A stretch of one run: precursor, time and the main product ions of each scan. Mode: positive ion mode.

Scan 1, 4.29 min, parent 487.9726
strong (>30%): 133.0849 177.1100
medium (5-30%): 89.0598 134.0886 175.0957 180.1031 221.1376 239.1482 283.1740 345.1421

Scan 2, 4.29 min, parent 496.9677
strong (>30%): 133.0860 177.1102
medium (5-30%): 89.0598 102.0669 134.0857 175.0917 180.1012 184.0724 221.1359 283.1738

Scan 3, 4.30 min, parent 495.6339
strong (>30%): 89.0599 133.0853 177.1111
medium (5-30%): 102.0673 117.0912 124.0800 134.0874 184.0733 221.1364 239.1461

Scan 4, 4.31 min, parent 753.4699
strong (>30%): 133.0858 177.1117 221.1388
medium (5-30%): 89.0605 175.0975 199.1255 243.1511 265.1640 283.1786 397.2430

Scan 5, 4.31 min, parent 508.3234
strong (>30%): 133.0849 177.1101
medium (5-30%): 89.0600 102.0668 146.0927 155.0984 202.0641 221.1349 265.1636 283.1713

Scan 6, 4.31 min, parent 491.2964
strong (>30%): 89.0605 133.0856 177.1119
medium (5-30%): 102.0678 124.0802 178.1141 180.1008 221.1369 345.1443 474.3574

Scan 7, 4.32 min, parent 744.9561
strong (>30%): 133.0843 177.1117
medium (5-30%): 89.0594 199.1277 219.1244 221.1382 265.1594 283.1788 309.1898 397.2434

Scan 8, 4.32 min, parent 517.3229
strong (>30%): 133.0843 177.1090
medium (5-30%): 89.0603 102.0660 155.0961 175.0933 221.1360 265.1597 283.1682 500.2627

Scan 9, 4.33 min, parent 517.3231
strong (>30%): 133.0849 177.1110
medium (5-30%): 87.0453 89.0614 102.0677 124.0816 155.0995 221.1375 283.1770 500.2758

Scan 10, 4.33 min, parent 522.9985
strong (>30%): 133.0845 177.1104
medium (5-30%): 89.0592 102.0679 124.0802 131.0684 146.0922 155.0973 178.1141 221.1355

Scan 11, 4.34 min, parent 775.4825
strong (>30%): 133.0853 177.1122
medium (5-30%): 89.0605 175.0975 199.1246 210.1128 221.1371 283.1771 309.1918 775.4805

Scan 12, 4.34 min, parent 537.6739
strong (>30%): 133.0859 177.1116
medium (5-30%): 89.0601 102.0681 124.0816 155.0996 166.0896 175.0960 199.1236 221.1366

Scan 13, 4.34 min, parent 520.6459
strong (>30%): 133.0862 177.1119
medium (5-30%): 89.0607 102.0683 124.0806 131.0700 134.0898 146.0949 221.1350 283.1732

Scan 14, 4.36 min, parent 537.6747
strong (>30%): 133.0859 177.1114
medium (5-30%): 89.0610 102.0690 124.0804 134.0889 146.0924 155.0991 221.1384 283.1742

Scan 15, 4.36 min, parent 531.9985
strong (>30%): 133.0856 177.1109 239.1008
medium (5-30%): 89.0600 102.0671 146.0935 175.0959 180.1015 221.1358 240.1035

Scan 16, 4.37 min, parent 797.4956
strong (>30%): 133.0860 177.1115 221.1363
medium (5-30%): 89.0594 178.1144 180.0972 283.1738 309.1866 353.2148 797.5059

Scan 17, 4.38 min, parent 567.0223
strong (>30%): 133.0854 177.1108
medium (5-30%): 89.0610 102.0678 124.0794 144.0755 146.0922 155.0982 166.0889 221.1361

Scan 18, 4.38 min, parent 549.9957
strong (>30%): 133.0849 177.1106
medium (5-30%): 89.0603 102.0673 124.0799 134.0888 155.0988 199.1232 221.1345 283.1699

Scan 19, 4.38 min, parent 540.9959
strong (>30%): 133.0852 177.1100
medium (5-30%): 89.0603 102.0676 124.0797 155.0992 175.0957 221.1373 283.1728 309.1884

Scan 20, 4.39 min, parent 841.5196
strong (>30%): 133.0843 177.1110 221.1351
medium (5-30%): 131.0686 188.1011 199.1210 219.1211 265.1600 283.1711 309.1888

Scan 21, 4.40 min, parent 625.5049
strong (>30%): 344.2510 468.3563 593.4719
medium (5-30%): 301.2241 343.2426 345.2554 466.3410 469.3615 470.3633 594.4750

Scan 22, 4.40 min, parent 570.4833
strong (>30%): 133.1161 177.1522
medium (5-30%): 89.0804 124.1093 146.1265 155.1343 175.1362 199.1704 221.1889 283.2372

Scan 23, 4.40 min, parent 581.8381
strong (>30%): 133.1165 177.1526 221.1891
medium (5-30%): 89.0813 102.0914 124.1103 146.1272 155.1349 199.1722 265.2257

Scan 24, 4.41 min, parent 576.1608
strong (>30%): 89.0814 133.1166 177.1520
medium (5-30%): 124.1074 146.1275 155.1335 175.1360 188.1456 221.1884 283.2403

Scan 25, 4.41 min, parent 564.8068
strong (>30%): 133.1165 177.1529
medium (5-30%): 87.0643 89.0797 117.1168 124.1107 134.1198 155.1366 175.1373 221.1896

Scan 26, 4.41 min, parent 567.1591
strong (>30%): 89.0818 133.1181 177.1543
medium (5-30%): 102.0926 124.1099 131.1014 146.1276 155.1361 221.1896 283.2412

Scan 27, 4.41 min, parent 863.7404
strong (>30%): 133.1160 177.1519 210.1597 221.1903
medium (5-30%): 89.0803 134.1209 175.1344 265.2191 335.2751 397.3352

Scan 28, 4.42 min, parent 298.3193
strong (>30%): 124.1339 126.1505 166.1640 180.1854 285.2916 286.2974
medium (5-30%): 152.1406 178.1706 213.2360 272.2790

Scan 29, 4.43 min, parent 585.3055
strong (>30%): 133.1490 177.1962
medium (5-30%): 89.1024 102.1157 117.1480 124.1395 146.1641 175.1793 221.2449 283.3087

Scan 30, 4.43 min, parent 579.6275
strong (>30%): 133.1486 177.1960
medium (5-30%): 89.1031 102.1152 124.1397 131.1326 134.1501 178.2008 221.2424 265.2891

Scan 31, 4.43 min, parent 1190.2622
strong (>30%): 595.6346 596.6387
medium (5-30%): 593.6180 594.6221 597.6425

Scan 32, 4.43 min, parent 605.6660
strong (>30%): 133.1492 177.1961 221.2427
medium (5-30%): 89.1020 124.1395 155.1724 175.1792 199.2186 265.2910 303.3160

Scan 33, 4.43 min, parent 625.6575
strong (>30%): 133.1491 177.1959 468.4722 593.6158
medium (5-30%): 89.1020 180.1873 301.2967 343.3253 344.3353 469.4790

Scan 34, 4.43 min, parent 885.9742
strong (>30%): 133.1477 177.1976 221.2401
medium (5-30%): 89.1035 175.1775 188.1882 219.2319 309.3344 327.3544 371.4153

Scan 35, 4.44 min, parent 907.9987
strong (>30%): 133.1486 177.1969 221.2432
medium (5-30%): 131.1339 175.1804 178.2043 265.2875 309.3393 353.3815 397.4304

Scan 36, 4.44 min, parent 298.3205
strong (>30%): 126.1511 166.1654 178.1720 180.1885 285.2961
medium (5-30%): 152.1429 212.2299 213.2391 271.2716 272.2811

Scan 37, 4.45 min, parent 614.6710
strong (>30%): 133.1489 177.1963
medium (5-30%): 89.1021 134.1528 146.1632 155.1725 199.2191 221.2439 265.2905 283.3101

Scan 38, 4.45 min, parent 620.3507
strong (>30%): 133.1488 177.1964
medium (5-30%): 89.1025 155.1739 175.1791 199.2198 221.2440 283.3112 617.6267 618.6293

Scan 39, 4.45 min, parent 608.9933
strong (>30%): 89.1029 133.1483 177.1956
medium (5-30%): 102.1171 146.1623 175.1774 180.1875 199.2187 221.2450 303.3149

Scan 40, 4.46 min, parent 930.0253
strong (>30%): 133.1504 177.1978 221.2421
medium (5-30%): 176.1865 265.2913 283.3141 309.3363 397.4331 595.6328 930.0219

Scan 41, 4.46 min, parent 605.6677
strong (>30%): 133.1485 177.1959 221.2420 303.3132
medium (5-30%): 87.0889 89.1040 180.1893 199.2185 265.2930 315.2822

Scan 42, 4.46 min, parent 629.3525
strong (>30%): 133.1484 177.1954 221.2433
medium (5-30%): 89.1026 146.1619 155.1717 188.1917 199.2189 265.2896 283.3096

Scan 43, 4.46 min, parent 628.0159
strong (>30%): 133.1485 177.1957 221.2430
medium (5-30%): 89.1038 146.1623 155.1727 175.1780 199.2191 265.2915 593.6154

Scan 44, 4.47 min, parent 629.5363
strong (>30%): 133.1176 177.1542
medium (5-30%): 89.0814 146.1283 155.1348 166.1290 175.1370 199.1728 221.1903 594.4772

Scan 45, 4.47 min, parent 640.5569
strong (>30%): 133.1176 177.1539 221.1907
medium (5-30%): 89.0815 102.0928 124.1101 146.1285 155.1367 199.1719 265.2279

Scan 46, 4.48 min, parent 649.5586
strong (>30%): 133.1180 177.1537 221.1908
medium (5-30%): 89.0818 146.1284 155.1362 175.1391 199.1714 243.2081 309.2627

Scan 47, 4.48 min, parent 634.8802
strong (>30%): 133.1173 177.1530
medium (5-30%): 89.0816 155.1352 175.1368 178.1574 199.1703 221.1900 265.2267 283.2388

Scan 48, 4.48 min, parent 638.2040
strong (>30%): 133.1173 177.1531
medium (5-30%): 89.0818 124.1099 146.1279 155.1365 199.1710 221.1899 265.2258 283.2396

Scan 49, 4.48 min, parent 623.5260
strong (>30%): 133.1177 177.1538 468.3610 593.4780
medium (5-30%): 89.0819 155.1328 199.1726 221.1905 469.3665 594.4825

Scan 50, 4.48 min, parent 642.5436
strong (>30%): 133.1177 177.1540 221.1909
medium (5-30%): 89.0816 102.0932 146.1288 155.1354 175.1384 199.1727 265.2244

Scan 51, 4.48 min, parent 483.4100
strong (>30%): 89.0805 133.1159 177.1525
medium (5-30%): 87.0638 102.0910 131.1027 178.1572 180.1457 221.1888 239.2049

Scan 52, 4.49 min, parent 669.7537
strong (>30%): 133.0847 177.1091 221.1339
medium (5-30%): 89.0601 124.0799 146.0909 155.0966 199.1210 243.1463 265.1590

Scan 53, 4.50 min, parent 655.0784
strong (>30%): 133.0845 177.1101
medium (5-30%): 89.0591 124.0794 146.0930 155.0966 175.0948 199.1240 221.1349 265.1613

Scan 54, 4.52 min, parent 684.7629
strong (>30%): 133.0854 177.1107 221.1357
medium (5-30%): 89.0602 146.0930 155.0984 168.1059 175.0943 199.1241 265.1628

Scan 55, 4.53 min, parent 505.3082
strong (>30%): 89.0589 133.0842 177.1099
medium (5-30%): 87.0404 134.0877 175.0952 180.1003 221.1412 283.1714 309.1870

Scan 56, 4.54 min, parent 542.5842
strong (>30%): 133.0854 177.1108
medium (5-30%): 89.0597 102.0678 124.0801 146.0929 155.0978 166.0883 221.1358 283.1728

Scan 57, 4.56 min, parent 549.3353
strong (>30%): 133.0851 177.1101
medium (5-30%): 89.0601 102.0670 124.0811 134.0871 146.0936 155.0973 221.1367 283.1723

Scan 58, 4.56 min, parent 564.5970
strong (>30%): 133.0855 177.1118
medium (5-30%): 89.0610 102.0679 124.0807 146.0938 155.0982 166.0895 199.1245 221.1362

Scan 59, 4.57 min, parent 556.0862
strong (>30%): 133.0856 177.1116
medium (5-30%): 89.0601 102.0681 124.0803 131.0698 146.0938 155.1000 221.1378 283.1726

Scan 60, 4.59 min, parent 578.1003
strong (>30%): 133.0859 177.1123
medium (5-30%): 89.0606 102.0682 124.0813 146.0942 155.0986 168.1062 199.1244 221.1381

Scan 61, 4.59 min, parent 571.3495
strong (>30%): 133.0856 177.1118
medium (5-30%): 89.0599 102.0673 124.0807 146.0936 155.0987 175.0934 221.1363 283.1723

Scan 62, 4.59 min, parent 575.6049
strong (>30%): 133.0858 177.1113
medium (5-30%): 89.0607 102.0683 124.0803 146.0926 155.0977 199.1250 221.1375 283.1748

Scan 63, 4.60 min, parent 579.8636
strong (>30%): 133.0856 177.1116
medium (5-30%): 87.0453 89.0609 102.0680 124.0806 146.0942 155.0982 221.1384 283.1737

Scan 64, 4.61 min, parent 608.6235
strong (>30%): 133.0854 177.1112 221.1368 303.1687
medium (5-30%): 89.0604 102.0678 124.0806 146.0931 155.0980 199.1237

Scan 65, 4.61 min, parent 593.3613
strong (>30%): 133.0850 177.1108
medium (5-30%): 89.0593 102.0675 124.0797 146.0939 155.0987 175.0938 199.1237 221.1371

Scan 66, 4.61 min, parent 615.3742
strong (>30%): 133.0855 177.1111 221.1368
medium (5-30%): 89.0609 102.0675 124.0809 146.0931 155.0979 199.1236 265.1629

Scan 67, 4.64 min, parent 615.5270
strong (>30%): 133.1187 177.1545
medium (5-30%): 89.0815 124.1127 146.1299 155.1358 175.1393 199.1712 221.1892 265.2297

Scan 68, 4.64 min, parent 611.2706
strong (>30%): 133.1188 177.1551 303.2437
medium (5-30%): 89.0829 102.0938 124.1114 146.1297 180.1458 221.1923 304.2479

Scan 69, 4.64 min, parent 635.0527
strong (>30%): 133.1185 177.1547 221.1909
medium (5-30%): 89.0818 102.0934 124.1112 146.1291 155.1365 168.1470 199.1727

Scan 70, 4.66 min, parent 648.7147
strong (>30%): 133.1511 177.1990 221.2467
medium (5-30%): 89.1033 102.1182 124.1418 146.1657 155.1752 168.1895 199.2224

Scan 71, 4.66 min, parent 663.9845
strong (>30%): 133.1501 177.1975 221.2446
medium (5-30%): 89.1036 102.1174 124.1406 146.1642 155.1738 168.1877 199.2209

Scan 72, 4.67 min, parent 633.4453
strong (>30%): 133.1513 177.1982
medium (5-30%): 89.1032 124.1411 131.1347 146.1658 155.1726 175.1815 221.2458 283.3127

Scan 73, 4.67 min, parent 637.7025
strong (>30%): 133.1502 177.1987
medium (5-30%): 89.1037 117.1489 124.1402 131.1345 134.1553 146.1660 199.2206 221.2454

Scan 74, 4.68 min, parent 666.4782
strong (>30%): 133.1498 177.1975
medium (5-30%): 89.1027 102.1165 124.1405 146.1649 155.1746 168.1881 199.2211 221.2459

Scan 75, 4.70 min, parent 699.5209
strong (>30%): 133.1513 177.1993 221.2469
medium (5-30%): 89.1039 102.1183 124.1416 146.1657 155.1754 168.1902 199.2235

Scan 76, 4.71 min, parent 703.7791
strong (>30%): 133.1523 177.1993 221.2459
medium (5-30%): 89.1057 124.1428 146.1664 155.1762 168.1896 199.2218 265.2940

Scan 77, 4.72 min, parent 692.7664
strong (>30%): 133.1517 177.1996 221.2458
medium (5-30%): 89.1038 131.1349 146.1655 155.1765 168.1895 199.2227 265.2951

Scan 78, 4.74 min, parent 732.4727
strong (>30%): 133.1352 177.1775 221.2202
medium (5-30%): 89.0938 124.1270 146.1481 155.1570 168.1692 199.1993 265.2627

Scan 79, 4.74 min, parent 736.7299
strong (>30%): 133.1366 177.1788 221.2226
medium (5-30%): 89.0942 124.1278 146.1481 155.1573 175.1624 199.2002 265.2659

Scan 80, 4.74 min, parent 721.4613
strong (>30%): 133.1357 177.1779
medium (5-30%): 89.0941 124.1273 146.1476 168.1700 175.1626 199.1985 221.2194 265.2631

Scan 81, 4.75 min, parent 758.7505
strong (>30%): 133.1350 177.1768 199.1976 221.2190
medium (5-30%): 89.0946 124.1260 146.1469 155.1563 243.2404 265.2620

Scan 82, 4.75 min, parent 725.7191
strong (>30%): 133.1355 177.1779 221.2223
medium (5-30%): 89.0927 155.1593 175.1615 178.1811 199.2001 265.2640 309.3055

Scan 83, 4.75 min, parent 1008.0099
strong (>30%): 133.1369 177.1794 221.2222
medium (5-30%): 155.1588 175.1632 199.2010 243.2434 265.2647 309.3076 353.3515

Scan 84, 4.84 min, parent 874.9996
strong (>30%): 133.0436 177.0549 221.0662
medium (5-30%): 89.0332 146.0463 155.0483 175.0400 199.0599 243.0708 265.0782

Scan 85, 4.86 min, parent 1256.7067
strong (>30%): 133.0423 177.0527 221.0653 353.1015 441.1282
medium (5-30%): 175.0414 243.0695 265.0766 397.1162 1256.6967

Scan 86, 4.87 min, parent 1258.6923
strong (>30%): 133.0447 177.0557 221.0688
medium (5-30%): 131.0288 175.0409 265.0762 397.1131 485.1486 529.1483 573.1644

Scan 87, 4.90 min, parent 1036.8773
strong (>30%): 133.0862 177.1112 221.1377 265.1601
medium (5-30%): 89.0592 117.0923 219.1212 243.1453 353.2112 397.2387

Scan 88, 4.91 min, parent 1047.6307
strong (>30%): 133.0845 177.1110 221.1338
medium (5-30%): 89.0584 117.0913 175.0977 199.1232 212.1333 243.1484 265.1631

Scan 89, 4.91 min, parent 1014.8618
strong (>30%): 133.0862 177.1104
medium (5-30%): 161.1158 190.1170 199.1247 221.1339 243.1464 265.1629 309.1873 353.2100

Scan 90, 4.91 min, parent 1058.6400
strong (>30%): 133.0839 177.1093 221.1330
medium (5-30%): 117.0896 175.0978 199.1211 219.1189 309.1871 353.2276 441.2628

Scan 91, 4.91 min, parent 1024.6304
strong (>30%): 133.0856 177.1098 221.1382 265.1644
medium (5-30%): 117.0911 199.1259 232.1275 353.2109 441.2640 613.3651

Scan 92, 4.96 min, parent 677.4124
strong (>30%): 133.0845 177.1102 221.1362
medium (5-30%): 89.0595 117.0898 146.0914 168.1051 188.0999 199.1226 265.1622

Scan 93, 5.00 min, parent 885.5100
strong (>30%): 885.5103
medium (5-30%): 133.0857 177.1082 468.2454 593.3346 594.3409 760.4233 761.4328 882.4586 883.4902

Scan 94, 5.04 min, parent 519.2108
strong (>30%): 334.1052
medium (5-30%): 316.0956 335.1092 376.1182 394.1287 459.1918
weak (<5%): 133.0843 460.1915

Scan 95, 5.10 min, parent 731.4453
strong (>30%): 115.0756 133.0861 177.1114 439.2673
medium (5-30%): 89.0611 101.0593 219.1250 221.1358 440.2753 731.4509

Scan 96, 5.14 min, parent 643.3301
strong (>30%): 115.0749 133.0862 177.1116 180.1011
medium (5-30%): 89.0602 117.0903 221.1374 291.1697 303.1690 305.1872

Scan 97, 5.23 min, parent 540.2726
strong (>30%): 162.1112
medium (5-30%): 133.0852 163.1179 177.1266 180.0993 192.1087 337.1577 379.1668 481.1954
weak (<5%): 115.0731

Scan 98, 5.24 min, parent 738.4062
strong (>30%): 133.0841 180.1008
medium (5-30%): 129.0867 177.1127 181.1018 305.1865 371.2255 434.2267 439.2016 724.3708

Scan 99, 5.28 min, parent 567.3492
strong (>30%): 133.0845 177.1111 180.1006 305.1814
medium (5-30%): 87.0461 89.0597 129.0907 131.0688 155.0670 181.1035

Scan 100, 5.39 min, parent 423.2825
strong (>30%): 130.0642
medium (5-30%): 108.0786 131.0670 147.0780 162.1087 168.0994 180.0996 181.0995 240.2332 296.1378

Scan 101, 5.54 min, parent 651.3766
strong (>30%): 234.1116
medium (5-30%): 89.0627 133.0881 142.9383 143.1026 177.1136 216.1004 235.1104 359.1994
weak (<5%): 468.2507

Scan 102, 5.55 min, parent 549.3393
strong (>30%): 180.0998
medium (5-30%): 134.0959 181.1047 257.1614
weak (<5%): 133.0820 258.1667

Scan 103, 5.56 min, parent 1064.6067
strong (>30%): 155.0699 595.3474
medium (5-30%): 173.0783 187.0942 191.0860 217.1035 249.1317 381.1778 470.2633 596.3462

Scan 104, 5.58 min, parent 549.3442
strong (>30%): 180.0991
medium (5-30%): 120.0842 134.0976 150.0947 181.1033 257.1659 299.1755 305.1866
weak (<5%): 258.1597 283.1789

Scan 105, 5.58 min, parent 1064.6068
strong (>30%): 595.3516 596.3500
medium (5-30%): 141.0588 155.0705 159.0650 173.0833 205.1040 213.1148 235.1182 597.3547

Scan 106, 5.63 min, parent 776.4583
strong (>30%): 180.1001 484.2820
medium (5-30%): 99.0428 117.0875 155.0697 177.1094 181.1037 305.2008 359.1861 485.2827

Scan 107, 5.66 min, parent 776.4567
strong (>30%): 180.1010 484.2744 485.2836
medium (5-30%): 89.0566 155.0718 181.1019 283.1562 305.1818 359.1942 413.2621

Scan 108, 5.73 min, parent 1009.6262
strong (>30%): 619.3432 620.3464
medium (5-30%): 141.0533 155.0699 173.0791 191.0883 315.1660 327.1624 617.3344 621.3431

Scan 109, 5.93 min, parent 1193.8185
strong (>30%): 413.2609 414.2645 803.5359 804.5402
medium (5-30%): 805.5447
weak (<5%): 415.2679

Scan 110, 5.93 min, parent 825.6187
strong (>30%): 355.2568 373.2689 391.2798
medium (5-30%): 309.2523 310.2590 337.2489 356.2614 374.2688 392.2765 417.3271

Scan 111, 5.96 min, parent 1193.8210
strong (>30%): 413.2637 803.5413
medium (5-30%): 414.2678 804.5447 805.5480

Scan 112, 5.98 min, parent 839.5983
strong (>30%): 309.2567 355.2648 373.2703 374.2737 391.2811
medium (5-30%): 356.2659 392.2823 413.3038 433.2186 449.1960

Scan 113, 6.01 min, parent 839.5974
strong (>30%): 297.1704 375.2116 433.2156
medium (5-30%): 315.1911 333.1987 355.2603 357.2055 373.2745 376.2155 393.2254

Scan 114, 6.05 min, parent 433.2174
strong (>30%): 433.2165
medium (5-30%): 97.0678 107.0846 119.0875 133.0945 135.0776 135.1207 173.1127 339.2106 415.2070

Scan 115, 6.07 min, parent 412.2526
strong (>30%): 119.0834 412.2506
medium (5-30%): 107.0840 113.1022 123.1187 131.0852 132.0992 135.0808 137.0901 282.2321

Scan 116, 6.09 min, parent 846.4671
strong (>30%): 162.1117
medium (5-30%): 163.1159 411.2470 787.4003 846.4705
weak (<5%): 415.1998 496.2185 788.3940

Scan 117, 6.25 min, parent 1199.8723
strong (>30%): 415.2808 807.5738 808.5768
medium (5-30%): 416.2839 433.2923 809.5814

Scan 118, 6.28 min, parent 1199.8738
strong (>30%): 415.2808 807.5740 808.5774
medium (5-30%): 416.2846 433.2907 809.5773

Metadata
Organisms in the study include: Homo sapiens, Bacteria
MS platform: Orbitrap Fusion
Preparation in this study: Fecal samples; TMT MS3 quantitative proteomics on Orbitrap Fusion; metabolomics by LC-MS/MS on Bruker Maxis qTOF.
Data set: UC Severity Multiomics MSV000082094
